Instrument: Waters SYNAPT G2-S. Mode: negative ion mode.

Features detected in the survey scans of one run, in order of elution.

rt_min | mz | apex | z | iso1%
6.58 | 247.009 | 4.6e2 | - | -
6.58 | 290.999 | 3.7e2 | - | -
6.58 | 536.248 | 3.6e2 | - | -
6.58 | 527.044 | 3.3e2 | - | -
6.58 | 397.183 | 2.4e2 | - | -
6.59 | 429.208 | 1.1e3 | - | -
6.59 | 497.071 | 1.0e3 | 1 | 39
6.59 | 373.140 | 9.5e2 | - | -
6.59 | 411.072 | 5.6e2 | - | -
6.59 | 403.194 | 5.0e2 | - | -
6.59 | 395.040 | 4.7e2 | - | -
6.59 | 389.207 | 4.4e2 | - | -
6.59 | 314.051 | 3.4e2 | - | -
6.59 | 373.257 | 2.5e2 | - | -
6.62 | 227.128 | 3.6e3 | 1 | 17
6.62 | 367.136 | 2.8e3 | - | -
6.62 | 346.167 | 1.7e3 | - | -
6.62 | 425.178 | 1.5e3 | - | -
6.62 | 288.089 | 1.4e3 | - | -
6.62 | 162.022 | 1.2e3 | - | -
6.62 | 393.025 | 1.0e3 | - | -
6.62 | 319.026 | 8.9e2 | - | -
6.62 | 357.149 | 8.1e2 | - | -
6.62 | 251.127 | 7.9e2 | - | -
6.62 | 199.134 | 6.3e2 | - | -
6.62 | 370.981 | 5.5e2 | - | -
6.62 | 216.909 | 3.6e2 | - | -
6.62 | 420.229 | 3.1e2 | - | -
6.62 | 266.145 | 2.7e2 | - | -
6.62 | 484.224 | 2.2e2 | - | -
6.64 | 225.112 | 2.2e3 | - | -
6.64 | 269.137 | 1.9e3 | - | -
6.64 | 266.138 | 1.1e3 | - | -
6.64 | 327.215 | 1.0e3 | - | -
6.64 | 459.217 | 8.6e2 | - | -
6.64 | 314.106 | 8.1e2 | - | -
6.64 | 399.200 | 7.2e2 | - | -
6.64 | 409.183 | 4.4e2 | - | -
6.64 | 310.165 | 4.0e2 | - | -
6.64 | 313.069 | 3.9e2 | - | -
6.64 | 445.242 | 2.5e2 | - | -
6.64 | 320.034 | 2.3e2 | - | -
6.66 | 183.102 | 3.6e3 | - | -
6.66 | 513.135 | 2.8e3 | 1 | 29
6.66 | 388.202 | 1.7e3 | - | -
6.66 | 297.169 | 8.8e2 | - | -
6.66 | 213.021 | 8.3e2 | - | -
6.66 | 423.202 | 7.9e2 | - | -
6.66 | 358.129 | 7.4e2 | - | -
6.66 | 367.046 | 7.1e2 | - | -
6.66 | 433.141 | 6.2e2 | - | -
6.66 | 257.173 | 4.9e2 | - | -
6.66 | 421.158 | 3.1e2 | - | -
6.66 | 367.005 | 2.4e2 | - | -
6.66 | 515.070 | 2.2e2 | - | -
6.67 | 288.126 | 2.0e3 | 1 | 17
6.67 | 271.153 | 1.2e3 | - | -
6.67 | 362.068 | 8.6e2 | - | -
6.67 | 193.034 | 8.4e2 | - | -
6.67 | 365.159 | 5.9e2 | - | -
6.67 | 451.157 | 5.2e2 | - | -
6.67 | 275.095 | 4.0e2 | - | -
6.67 | 399.159 | 3.6e2 | - | -
6.67 | 447.202 | 3.3e2 | - | -
6.69 | 265.110 | 1.0e3 | - | -
6.69 | 281.138 | 1.0e3 | 1 | 26
6.69 | 209.117 | 7.2e2 | - | -
6.69 | 263.129 | 6.5e2 | - | -
6.69 | 153.019 | 5.2e2 | - | -
6.69 | 259.027 | 3.9e2 | - | -
6.69 | 229.143 | 3.6e2 | - | -
6.69 | 425.216 | 2.9e2 | - | -
6.69 | 277.001 | 2.5e2 | - | -
6.71 | 238.108 | 2.6e3 | - | -
6.71 | 362.144 | 1.2e3 | - | -
6.71 | 267.159 | 7.8e2 | - | -
6.71 | 328.109 | 5.0e2 | - | -
6.71 | 284.149 | 2.4e2 | - | -
6.72 | 212.128 | 3.5e3 | - | -
6.72 | 197.154 | 2.7e3 | - | -
6.72 | 305.159 | 1.8e3 | - | -
6.72 | 429.208 | 1.7e3 | - | -
6.72 | 404.171 | 1.6e3 | 1 | 18
6.72 | 265.143 | 1.5e3 | - | -
6.72 | 417.209 | 1.3e3 | 1 | 35
6.72 | 241.143 | 5.4e2 | - | -
6.72 | 350.162 | 3.9e2 | - | -
6.72 | 278.139 | 3.4e2 | - | -
6.72 | 317.029 | 2.5e2 | - | -
6.72 | 276.006 | 2.5e2 | - | -
6.74 | 283.117 | 2.3e3 | 1 | 20
6.74 | 375.012 | 1.4e3 | 1 | 18
6.74 | 225.131 | 7.0e2 | - | -
6.74 | 443.225 | 6.5e2 | - | -
6.74 | 164.071 | 5.1e2 | - | -
6.74 | 264.125 | 2.8e2 | - | -
6.74 | 368.145 | 2.7e2 | - | -
6.74 | 436.982 | 2.3e2 | - | -
6.76 | 327.106 | 1.9e3 | - | -
6.76 | 385.083 | 1.4e3 | 1 | 30
6.76 | 294.170 | 7.3e2 | - | -
6.76 | 402.167 | 7.3e2 | - | -
6.76 | 257.175 | 4.3e2 | - | -
6.76 | 384.107 | 4.3e2 | - | -
6.76 | 499.170 | 4.1e2 | - | -
6.76 | 218.996 | 3.0e2 | - | -
6.76 | 260.988 | 3.0e2 | - | -
6.76 | 393.150 | 2.8e2 | - | -
6.78 | 268.154 | 3.1e3 | - | -
6.78 | 397.056 | 2.0e3 | 1 | 23
6.78 | 403.230 | 1.9e3 | 1 | 30
6.78 | 345.152 | 1.2e3 | - | -
6.78 | 351.106 | 9.4e2 | - | -
6.78 | 279.122 | 9.1e2 | - | -
6.78 | 363.215 | 8.6e2 | - | -
6.78 | 621.320 | 7.3e2 | - | -
6.78 | 385.146 | 6.8e2 | - | -
6.78 | 307.116 | 5.5e2 | - | -
6.78 | 366.192 | 3.6e2 | - | -
6.78 | 239.128 | 3.6e2 | - | -
6.78 | 259.993 | 2.9e2 | - | -
6.78 | 215.001 | 2.8e2 | - | -
6.78 | 315.179 | 2.5e2 | - | -
6.78 | 178.051 | 2.4e2 | - | -
6.80 | 363.145 | 1.9e3 | - | -
6.80 | 436.064 | 4.3e2 | - | -
6.80 | 402.153 | 3.9e2 | - | -
6.80 | 509.272 | 3.7e2 | - | -
6.80 | 393.186 | 2.3e2 | - | -
6.82 | 270.170 | 3.1e3 | - | -
6.82 | 299.095 | 1.8e3 | 1 | 13
6.82 | 599.337 | 1.2e3 | - | -
6.82 | 215.128 | 9.4e2 | - | -
6.82 | 248.128 | 9.2e2 | - | -
6.82 | 535.120 | 7.9e2 | - | -
6.82 | 276.126 | 7.8e2 | - | -
6.82 | 400.176 | 7.1e2 | - | -
6.82 | 602.221 | 6.4e2 | - | -
6.82 | 441.207 | 5.3e2 | - | -
6.82 | 308.147 | 4.3e2 | - | -
6.82 | 277.112 | 3.5e2 | - | -
6.82 | 497.197 | 3.0e2 | - | -
6.82 | 427.196 | 2.6e2 | - | -
6.84 | 255.158 | 2.4e3 | - | -
6.84 | 341.158 | 2.4e3 | - | -
6.84 | 329.231 | 2.1e3 | - | -
6.84 | 257.081 | 1.7e3 | - | -
6.84 | 429.208 | 1.6e3 | - | -
6.84 | 256.161 | 7.6e2 | - | -
6.84 | 377.175 | 7.6e2 | - | -
6.84 | 241.017 | 5.8e2 | - | -
6.84 | 429.248 | 3.0e2 | - | -
6.86 | 330.136 | 3.0e3 | - | -
6.86 | 162.023 | 2.0e3 | - | -
6.86 | 417.209 | 1.2e3 | 1 | 42
6.86 | 439.192 | 1.1e3 | - | -
6.86 | 454.150 | 8.7e2 | 1 | 41
6.86 | 388.177 | 4.2e2 | - | -
6.86 | 269.174 | 4.2e2 | - | -
6.86 | 455.227 | 4.1e2 | - | -
6.86 | 405.247 | 2.3e2 | - | -
6.87 | 356.151 | 6.0e2 | - | -
6.87 | 500.223 | 4.7e2 | - | -
6.87 | 381.024 | 4.1e2 | - | -
6.87 | 402.193 | 3.9e2 | - | -
6.87 | 956.443 | 3.9e2 | - | -
6.87 | 390.192 | 3.4e2 | - | -
6.87 | 555.098 | 3.4e2 | - | -
6.87 | 236.128 | 3.4e2 | - | -
6.87 | 146.961 | 3.1e2 | - | -
6.87 | 325.200 | 2.3e2 | - | -
6.87 | 338.039 | 2.2e2 | - | -
6.89 | 242.139 | 2.7e3 | - | -
6.89 | 201.113 | 1.9e3 | - | -
6.89 | 264.123 | 7.1e2 | - | -
6.89 | 449.216 | 4.7e2 | - | -
6.89 | 527.081 | 2.3e2 | - | -
6.91 | 228.159 | 1.7e3 | - | -
6.91 | 300.125 | 1.3e3 | - | -
6.91 | 331.173 | 1.0e3 | - | -
6.91 | 376.994 | 9.6e2 | - | -
6.91 | 287.149 | 5.1e2 | - | -
6.91 | 327.216 | 4.9e2 | - | -
6.91 | 130.087 | 4.8e2 | - | -
6.91 | 239.164 | 4.4e2 | - | -
6.91 | 369.225 | 2.7e2 | - | -
6.92 | 267.065 | 3.5e3 | - | -
6.92 | 268.153 | 2.7e3 | - | -
6.92 | 283.154 | 5.2e2 | - | -
6.92 | 180.912 | 4.6e2 | - | -
6.92 | 500.219 | 3.8e2 | - | -
6.94 | 553.096 | 2.1e3 | - | -
6.94 | 271.153 | 1.9e3 | - | -
6.94 | 431.225 | 1.9e3 | - | -
6.94 | 266.139 | 1.8e3 | - | -
6.94 | 262.143 | 1.7e3 | - | -
6.94 | 157.087 | 1.5e3 | - | -
6.94 | 345.152 | 9.5e2 | - | -
6.94 | 229.144 | 9.5e2 | - | -
6.94 | 381.188 | 6.8e2 | - | -
6.94 | 463.196 | 5.2e2 | - | -
6.94 | 281.175 | 3.6e2 | - | -
6.94 | 575.077 | 3.0e2 | - | -
6.94 | 375.155 | 2.2e2 | - | -
6.96 | 233.094 | 3.5e3 | 1 | 10
6.96 | 347.162 | 1.5e3 | 1 | 17
6.96 | 369.152 | 1.2e3 | 1 | 32
6.96 | 193.035 | 8.4e2 | - | -
6.96 | 319.121 | 8.3e2 | - | -
6.96 | 955.441 | 6.7e2 | - | -
6.96 | 291.035 | 5.4e2 | - | -
6.96 | 211.133 | 4.9e2 | - | -
6.96 | 400.140 | 4.6e2 | - | -
6.96 | 387.164 | 4.0e2 | - | -
6.96 | 253.051 | 3.5e2 | - | -
6.96 | 267.090 | 3.2e2 | - | -
6.96 | 225.074 | 3.0e2 | - | -
6.96 | 383.204 | 2.8e2 | - | -
6.96 | 612.139 | 2.5e2 | - | -
6.96 | 346.983 | 2.4e2 | - | -
6.99 | 215.128 | 3.6e3 | - | -
6.99 | 351.052 | 5.2e2 | - | -
6.99 | 296.185 | 4.3e2 | - | -
6.99 | 417.297 | 2.9e2 | - | -
6.99 | 297.115 | 2.6e2 | - | -
7.00 | 275.004 | 2.9e3 | 1 | 16
7.00 | 277.019 | 1.2e3 | - | -
7.00 | 307.063 | 6.5e2 | - | -
7.00 | 554.100 | 6.2e2 | 1 | 38
7.00 | 407.168 | 6.0e2 | - | -
7.00 | 367.175 | 5.1e2 | - | -
7.00 | 313.074 | 4.5e2 | - | -
7.00 | 393.152 | 4.2e2 | - | -
7.00 | 249.111 | 4.0e2 | - | -
7.00 | 395.137 | 3.7e2 | - | -
7.00 | 527.033 | 3.5e2 | - | -
7.02 | 525.029 | 1.9e3 | - | -
7.02 | 289.019 | 1.2e3 | - | -
7.02 | 611.134 | 5.4e2 | - | -
7.02 | 279.159 | 4.6e2 | - | -
7.02 | 473.141 | 3.9e2 | - | -
7.02 | 547.011 | 3.4e2 | - | -
7.04 | 283.060 | 1.8e3 | 1 | 19
7.04 | 301.163 | 1.1e3 | - | -
7.04 | 443.225 | 8.3e2 | - | -
7.04 | 359.163 | 3.9e2 | - | -
7.04 | 370.166 | 3.4e2 | - | -
7.04 | 281.044 | 3.2e2 | - | -
7.04 | 121.029 | 2.5e2 | - | -
7.06 | 361.000 | 1.6e3 | 1 | 23
7.06 | 231.032 | 1.4e3 | - | -
7.06 | 310.202 | 1.1e3 | - | -
7.06 | 411.975 | 8.3e2 | - | -
7.06 | 285.169 | 7.5e2 | - | -
7.06 | 323.149 | 5.1e2 | - | -
7.06 | 397.059 | 4.8e2 | - | -
7.06 | 214.965 | 4.6e2 | - | -
7.06 | 215.165 | 4.6e2 | - | -
7.06 | 268.037 | 4.0e2 | - | -
7.06 | 289.073 | 3.7e2 | - | -
7.06 | 361.162 | 3.5e2 | - | -
7.06 | 269.082 | 3.4e2 | - | -
7.06 | 395.004 | 2.9e2 | - | -
7.06 | 259.008 | 2.6e2 | - | -
7.07 | 250.144 | 2.6e3 | - | -
7.07 | 238.144 | 2.0e3 | - | -
7.07 | 349.035 | 1.0e3 | - | -
7.07 | 526.031 | 6.3e2 | - | -
7.07 | 391.010 | 5.7e2 | - | -
7.07 | 287.999 | 5.4e2 | - | -
7.07 | 280.972 | 3.0e2 | - | -
7.07 | 257.012 | 2.8e2 | - | -
7.07 | 187.097 | 2.7e2 | - | -
7.07 | 259.993 | 2.2e2 | - | -
7.09 | 514.280 | 1.8e3 | 1 | 33
7.09 | 256.155 | 1.5e3 | - | -
7.09 | 379.047 | 4.7e2 | - | -
7.09 | 215.001 | 2.3e2 | - | -
7.11 | 328.120 | 3.2e3 | 1 | 31
7.11 | 549.228 | 1.7e3 | - | -
7.11 | 290.142 | 1.5e3 | 1 | 28
7.11 | 254.996 | 1.1e3 | - | -
7.11 | 174.956 | 1.1e3 | - | -
7.11 | 294.110 | 3.9e2 | - | -
7.11 | 327.106 | 3.4e2 | - | -
7.11 | 346.164 | 3.2e2 | - | -
7.11 | 299.093 | 2.5e2 | - | -
7.12 | 393.189 | 3.5e3 | 1 | 21
7.12 | 251.095 | 1.2e3 | - | -
7.12 | 262.108 | 8.4e2 | - | -
7.12 | 283.117 | 5.0e2 | - | -
7.12 | 169.123 | 4.6e2 | - | -
7.12 | 223.039 | 3.3e2 | - | -
7.12 | 350.005 | 3.1e2 | - | -
7.12 | 311.185 | 2.7e2 | - | -
7.14 | 513.066 | 3.6e3 | 1 | 29
7.14 | 270.170 | 2.7e3 | - | -
7.14 | 350.166 | 1.0e3 | - | -
7.14 | 232.975 | 8.4e2 | - | -
7.14 | 253.048 | 6.3e2 | - | -
7.14 | 314.051 | 6.0e2 | - | -
7.14 | 716.258 | 5.1e2 | - | -
7.14 | 367.010 | 4.9e2 | - | -
7.14 | 175.039 | 3.7e2 | - | -
7.17 | 295.153 | 1.5e3 | 1 | 20
7.17 | 252.042 | 1.5e3 | - | -
7.17 | 264.123 | 1.1e3 | - | -
7.17 | 411.200 | 9.3e2 | - | -
7.17 | 588.206 | 4.4e2 | - | -
7.17 | 195.045 | 3.7e2 | - | -
7.17 | 295.117 | 3.2e2 | - | -
7.17 | 412.979 | 2.6e2 | - | -
7.17 | 415.193 | 2.3e2 | - | -
7.19 | 195.138 | 2.4e3 | - | -
7.19 | 377.031 | 2.0e3 | 1 | 19
7.19 | 315.179 | 1.4e3 | - | -
7.19 | 393.026 | 7.0e2 | - | -
7.19 | 356.152 | 2.3e2 | - | -
7.20 | 253.143 | 2.1e3 | 1 | 16
7.20 | 238.144 | 2.0e3 | - | -
7.20 | 225.149 | 8.4e2 | - | -
7.20 | 297.075 | 6.5e2 | - | -
7.20 | 547.006 | 3.0e2 | - | -
7.20 | 307.191 | 2.3e2 | - | -
7.22 | 364.995 | 3.3e3 | 1 | 17
7.22 | 285.039 | 2.1e3 | 1 | 20
7.22 | 425.178 | 1.1e3 | - | -
7.22 | 410.199 | 9.3e2 | - | -
7.22 | 294.170 | 6.5e2 | - | -
7.22 | 263.128 | 5.2e2 | - | -
7.22 | 439.158 | 4.2e2 | - | -
7.22 | 496.269 | 3.8e2 | - | -
7.22 | 283.025 | 3.5e2 | - | -
7.22 | 305.013 | 3.1e2 | - | -
7.22 | 362.982 | 3.1e2 | - | -
7.24 | 349.163 | 3.2e3 | - | -
7.24 | 333.190 | 2.1e3 | - | -
7.24 | 207.069 | 1.7e3 | - | -
7.24 | 243.159 | 1.7e3 | - | -
7.24 | 215.037 | 5.8e2 | - | -
7.24 | 383.023 | 4.7e2 | - | -
7.26 | 342.136 | 2.7e3 | 1 | 24
7.26 | 407.005 | 1.7e3 | 1 | 21
7.26 | 309.133 | 1.6e3 | 1 | 18
7.26 | 301.018 | 4.8e2 | - | -
7.26 | 364.185 | 3.8e2 | - | -
7.26 | 336.181 | 3.0e2 | - | -
7.26 | 470.184 | 3.0e2 | - | -
7.27 | 380.972 | 3.2e3 | 1 | 17
7.27 | 353.122 | 1.8e3 | 1 | 24
7.27 | 228.159 | 1.2e3 | - | -
7.27 | 240.160 | 1.1e3 | - | -
7.27 | 376.995 | 5.0e2 | - | -
7.27 | 302.140 | 4.9e2 | - | -
7.27 | 393.151 | 4.0e2 | - | -
7.27 | 321.131 | 2.3e2 | - | -
7.27 | 400.994 | 2.3e2 | - | -
7.29 | 284.031 | 8.0e2 | - | -
7.29 | 369.189 | 7.3e2 | - | -
7.29 | 300.057 | 7.0e2 | - | -
7.29 | 343.068 | 4.1e2 | - | -
7.29 | 186.929 | 3.1e2 | - | -
7.29 | 297.147 | 3.0e2 | - | -
7.29 | 533.233 | 2.4e2 | - | -
7.31 | 226.144 | 1.7e3 | - | -
7.31 | 252.159 | 1.4e3 | - | -
7.31 | 481.168 | 7.5e2 | 1 | 30
7.32 | 365.194 | 6.3e2 | - | -
7.32 | 304.067 | 4.7e2 | - | -
7.32 | 356.150 | 3.1e2 | - | -
7.32 | 172.098 | 2.2e2 | - | -
7.35 | 349.037 | 1.3e3 | 1 | 16
7.35 | 191.019 | 2.8e2 | - | -
7.35 | 173.997 | 2.4e2 | - | -
7.37 | 325.201 | 2.7e3 | - | -
7.37 | 363.179 | 1.9e3 | 1 | 36
7.37 | 413.214 | 1.1e3 | - | -
7.37 | 392.990 | 4.8e2 | - | -
7.37 | 955.437 | 2.8e2 | - | -
7.39 | 264.123 | 1.7e3 | - | -
7.39 | 515.065 | 4.8e2 | - | -
7.39 | 279.158 | 4.8e2 | - | -
7.39 | 329.105 | 3.4e2 | - | -
7.39 | 322.042 | 2.9e2 | - | -
7.39 | 178.965 | 2.7e2 | - | -
7.39 | 372.055 | 2.7e2 | - | -
7.39 | 303.122 | 2.4e2 | - | -
7.40 | 309.099 | 2.4e3 | 1 | 13
7.40 | 183.139 | 1.5e3 | - | -
7.40 | 353.194 | 1.0e3 | - | -
7.40 | 313.109 | 7.4e2 | - | -
7.40 | 513.132 | 4.3e2 | - | -
7.40 | 200.995 | 4.2e2 | - | -
7.40 | 400.082 | 4.0e2 | - | -
7.42 | 285.075 | 1.8e3 | 1 | 17
7.42 | 283.059 | 1.6e3 | - | -
7.42 | 358.130 | 7.7e2 | - | -
7.42 | 447.235 | 7.7e2 | - | -
7.42 | 314.106 | 4.9e2 | - | -
7.42 | 377.193 | 4.2e2 | - | -
